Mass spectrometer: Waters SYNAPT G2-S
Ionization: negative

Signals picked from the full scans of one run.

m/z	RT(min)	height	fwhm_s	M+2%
270.826	0.90	9.9e2	15	-
168.889	0.90	8.8e2	15	-
196.883	0.90	6.1e2	15	-
434.948	0.90	4.2e2	25	-
396.998	0.98	5.3e2	25	-
322.996	0.98	3.0e2	15	-
280.987	1.04	6.0e2	40	-
314.938	1.10	8.1e2	32	-
280.041	1.10	5.9e2	36	-
289.933	1.10	4.0e2	40	-
436.992	1.18	9.8e2	23	-
265.053	1.18	5.9e2	12	-
151.000	1.18	3.8e2	20	-
270.957	1.18	3.5e2	28	-
157.014	1.24	7.4e2	20	-
181.991	1.24	2.7e2	32	-
237.005	1.32	1.0e3	13	-
173.986	1.32	3.1e2	40	-
186.928	1.38	6.7e2	23	-
254.923	1.38	5.2e2	23	-
171.027	1.45	9.8e2	15	-
215.052	1.45	6.8e2	15	-
235.924	1.57	3.3e2	20	-
180.913	1.57	2.4e2	15	-
174.955	1.65	1.0e3	40	-
145.930	1.65	6.0e2	32	-
112.986	1.65	5.8e2	20	-
443.067	1.65	3.6e2	15	-
141.018	1.71	1.0e3	21	-
403.017	1.71	9.2e2	20	-
262.072	1.85	7.7e2	57	-
191.055	1.85	5.5e2	33	-
316.075	1.93	7.7e2	40	-
157.013	1.99	1.1e3	41	-
417.132	2.04	1.0e3	44	-
423.142	2.04	9.5e2	29	-
367.154	2.18	9.3e2	20	-
228.085	2.18	8.2e2	25	-
349.127	2.26	6.5e2	49	-
391.154	2.32	7.9e2	49	-
103.003	2.32	7.2e2	45	-
153.091	2.32	7.1e2	49	-
329.155	2.40	6.2e2	37	-
177.054	2.40	5.5e2	29	-
429.168	2.46	7.8e2	40	-
332.112	2.46	6.3e2	40	-
215.127	2.52	8.6e2	32	-
301.161	2.52	3.4e2	20	-
245.137	2.60	9.9e2	40	-
313.121	2.60	9.8e2	20	-
393.170	2.60	9.3e2	20	-
283.115	2.66	1.0e3	12	-
351.141	2.66	1.0e3	42	-
381.171	2.66	9.3e2	12	-
441.130	2.66	5.6e2	41	-
334.128	2.74	8.7e2	28	-
375.159	2.74	5.2e2	45	-
200.099	2.74	4.5e2	41	-
299.146	2.74	3.5e2	48	-
209.078	2.80	6.0e2	28	-
401.102	2.80	5.4e2	28	-
247.543	2.94	9.8e2	20	-
461.192	2.99	5.3e2	53	-
509.151	2.99	3.6e2	28	-
283.151	2.99	3.2e2	53	-
256.115	2.99	2.9e2	35	-
164.070	3.07	9.6e2	53	-
309.128	3.07	8.3e2	37	-
373.142	3.07	8.2e2	25	-
213.111	3.07	7.8e2	20	-
205.047	3.07	5.5e2	44	-
331.134	3.13	9.5e2	20	-
315.178	3.13	7.7e2	16	-
301.160	3.13	7.7e2	20	-
470.162	3.13	3.9e2	28	-
289.163	3.21	9.7e2	13	-
494.155	3.21	6.8e2	32	-
271.114	3.21	6.1e2	28	-
273.167	3.21	4.8e2	23	-
318.134	3.21	3.1e2	25	-
409.105	3.27	5.9e2	28	-
549.156	3.27	4.8e2	25	-
346.129	3.27	3.9e2	28	-
159.102	3.35	8.6e2	32	-
307.112	3.35	8.2e2	12	-
251.088	3.35	6.9e2	28	-
162.022	3.35	5.7e2	28	-
267.083	3.35	3.6e2	32	-
181.990	3.35	2.9e2	48	-
339.137	3.35	2.8e2	53	-
167.071	3.41	6.1e2	40	-
407.185	3.41	4.8e2	53	-
313.161	3.47	1.0e3	23	-
451.113	3.47	8.1e2	23	-
535.131	3.47	3.9e2	20	-
271.152	3.54	1.0e3	56	-
223.094	3.54	9.2e2	20	-
287.047	3.54	6.3e2	28	-
249.112	3.54	3.0e2	36	-
499.171	3.54	2.8e2	20	-
347.165	3.60	9.1e2	35	-
285.167	3.60	2.9e2	48	-
371.894	3.60	2.8e2	28	-
318.132	3.68	4.0e2	20	-
232.057	3.68	2.7e2	20	-
164.926	3.68	2.5e2	64	-
412.123	3.68	2.4e2	25	-
487.067	3.74	1.0e3	33	-
461.197	3.74	4.2e2	56	-
157.013	3.74	2.1e2	23	-
239.127	3.82	7.9e2	20	-
515.200	3.82	6.9e2	61	-
297.130	3.82	4.3e2	40	-
375.872	3.82	3.1e2	156	-
146.937	3.82	2.7e2	61	-
421.105	3.88	5.1e2	40	-
513.056	3.88	3.7e2	56	-
457.198	3.93	6.5e2	16	-
563.087	3.93	6.3e2	28	-
497.103	3.93	5.6e2	23	-
429.122	3.93	4.4e2	32	-
631.071	3.93	4.2e2	25	-
511.131	3.93	2.5e2	40	-
427.148	4.01	1.1e3	23	-
201.021	4.01	8.3e2	12	-
547.094	4.01	5.3e2	23	-
209.117	4.01	2.5e2	41	-
316.118	4.07	9.4e2	32	-
153.092	4.07	5.9e2	13	-
348.143	4.07	3.9e2	41	-
167.917	4.07	2.8e2	93	-
329.868	4.07	2.1e2	35	-
453.131	4.15	9.8e2	28	-
343.081	4.15	9.1e2	20	-
617.095	4.15	6.4e2	28	-
304.910	4.15	4.2e2	51	-
271.872	4.15	3.2e2	152	-
375.160	4.21	9.0e2	61	-
549.223	4.21	4.8e2	20	-
365.882	4.21	3.0e2	68	-
102.956	4.21	2.7e2	81	-
539.238	4.29	1.0e3	36	-
251.088	4.29	6.4e2	56	-
379.055	4.29	6.2e2	23	-
295.113	4.29	5.0e2	36	-
371.894	4.29	3.3e2	20	-
157.085	4.29	2.1e2	20	-
352.849	4.29	2.1e2	25	-
455.183	4.34	1.0e3	20	-
158.978	4.34	3.5e2	88	-
387.125	4.34	3.5e2	23	-
473.159	4.34	2.7e2	28	-
419.186	4.34	2.4e2	32	-
291.119	4.34	2.1e2	23	-
453.165	4.40	7.2e2	25	-
377.176	4.40	6.8e2	23	-
281.100	4.40	4.6e2	16	-
236.521	4.40	3.2e2	25	-
186.938	4.40	3.2e2	68	-
248.899	4.40	1.9e2	41	-
225.111	4.48	6.5e2	28	-
315.177	4.48	5.7e2	32	-
339.860	4.48	4.5e2	28	-
383.127	4.48	3.3e2	28	-
150.915	4.48	2.4e2	112	-
317.190	4.48	2.3e2	32	-
477.170	4.48	2.3e2	25	-
157.013	4.54	9.1e2	28	-
386.150	4.54	2.3e2	33	-
368.076	4.62	7.6e2	17	-
277.161	4.62	6.1e2	28	-
401.138	4.62	4.8e2	23	-
194.904	4.62	4.4e2	73	-
137.024	4.62	2.4e2	41	-
200.100	4.68	2.8e2	33	-
397.142	4.68	1.9e2	33	-
378.912	4.76	6.3e2	60	-
162.893	4.76	3.4e2	73	-
263.087	4.76	2.9e2	40	-
201.111	4.81	9.2e2	36	-
543.088	4.81	8.1e2	33	-
457.160	4.81	6.3e2	28	-
487.078	4.81	5.5e2	28	-
558.054	4.81	5.4e2	36	-
163.940	4.81	2.8e2	157	-
434.202	4.87	4.6e2	45	-
451.149	4.87	3.5e2	20	-
211.906	4.87	2.7e2	91	-
242.941	4.95	1.0e3	40	-
102.971	4.95	1.8e2	23	-
420.835	4.95	1.8e2	56	-
455.144	5.01	6.2e2	49	-
407.843	5.01	3.5e2	147	-
102.957	5.01	3.2e2	60	-
475.829	5.01	2.8e2	76	-
356.824	5.01	2.3e2	25	-
397.853	5.09	5.0e2	124	-
447.179	5.09	4.1e2	28	-
407.127	5.09	2.9e2	36	-
445.160	5.09	2.5e2	73	-
